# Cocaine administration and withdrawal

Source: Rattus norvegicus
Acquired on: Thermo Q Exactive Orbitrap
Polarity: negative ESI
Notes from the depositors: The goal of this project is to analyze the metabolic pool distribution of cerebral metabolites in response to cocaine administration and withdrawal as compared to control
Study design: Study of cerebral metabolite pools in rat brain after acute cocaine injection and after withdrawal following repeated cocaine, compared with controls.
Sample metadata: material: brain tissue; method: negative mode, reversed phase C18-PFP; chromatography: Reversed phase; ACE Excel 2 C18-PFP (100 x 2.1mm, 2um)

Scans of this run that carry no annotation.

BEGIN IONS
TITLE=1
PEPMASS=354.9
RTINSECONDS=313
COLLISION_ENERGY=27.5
124.0 6
283.4 5
293.3 4
294.9 9
297.2 100
298.3 6
309.4 4
310.5 12
311.2 29
322.2 11
325.8 22
327.2 41
336.1 15
337.3 18
338.2 6
339.3 7
END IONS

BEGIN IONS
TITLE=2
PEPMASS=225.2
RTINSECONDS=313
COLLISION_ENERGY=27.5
83.0 1
207.1 8
208.1 3
225.1 100
END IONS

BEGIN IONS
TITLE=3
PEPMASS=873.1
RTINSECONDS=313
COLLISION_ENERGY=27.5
646.6 18
726.6 100
741.8 21
752.5 14
753.5 5
797.7 4
800.4 5
811.6 22
812.7 7
END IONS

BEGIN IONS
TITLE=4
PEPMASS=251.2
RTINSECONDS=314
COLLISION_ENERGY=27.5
205.3 14
206.2 100
207.3 10
232.1 14
248.2 6
END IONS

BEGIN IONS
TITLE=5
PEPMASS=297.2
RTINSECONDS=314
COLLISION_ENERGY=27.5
139.1 17
155.1 18
183.0 87
184.0 72
198.0 5
233.3 10
251.3 5
253.2 100
254.3 12
279.2 6
297.2 34
END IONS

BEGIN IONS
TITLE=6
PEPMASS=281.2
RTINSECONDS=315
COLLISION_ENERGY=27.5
110.9 6
251.1 6
261.3 8
263.2 96
264.3 19
281.2 100
END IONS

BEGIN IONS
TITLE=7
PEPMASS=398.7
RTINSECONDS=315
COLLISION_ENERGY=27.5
257.2 10
285.0 15
298.3 4
327.3 37
339.2 8
343.3 16
354.5 15
355.3 74
371.2 100
381.3 5
END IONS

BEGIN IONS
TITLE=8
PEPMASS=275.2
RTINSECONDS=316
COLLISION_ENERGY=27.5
177.1 13
231.1 100
257.3 7
END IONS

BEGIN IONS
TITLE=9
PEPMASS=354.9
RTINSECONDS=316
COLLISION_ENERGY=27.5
193.1 7
205.2 10
255.2 7
263.0 9
270.3 6
293.3 7
295.3 6
297.2 22
308.2 7
309.3 25
310.5 20
311.3 83
318.3 6
323.1 13
325.2 7
326.4 20
327.3 100
328.3 28
335.3 6
336.5 17
337.3 27
348.3 8
END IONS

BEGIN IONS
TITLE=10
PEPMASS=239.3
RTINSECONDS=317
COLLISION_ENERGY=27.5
221.1 24
222.1 3
222.9 1
239.2 100
END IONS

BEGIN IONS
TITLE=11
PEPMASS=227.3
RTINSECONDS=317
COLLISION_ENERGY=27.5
153.1 1
209.2 2
227.2 100
END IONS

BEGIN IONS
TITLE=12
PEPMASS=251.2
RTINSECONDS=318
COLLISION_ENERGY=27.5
233.1 100
234.3 7
251.2 11
END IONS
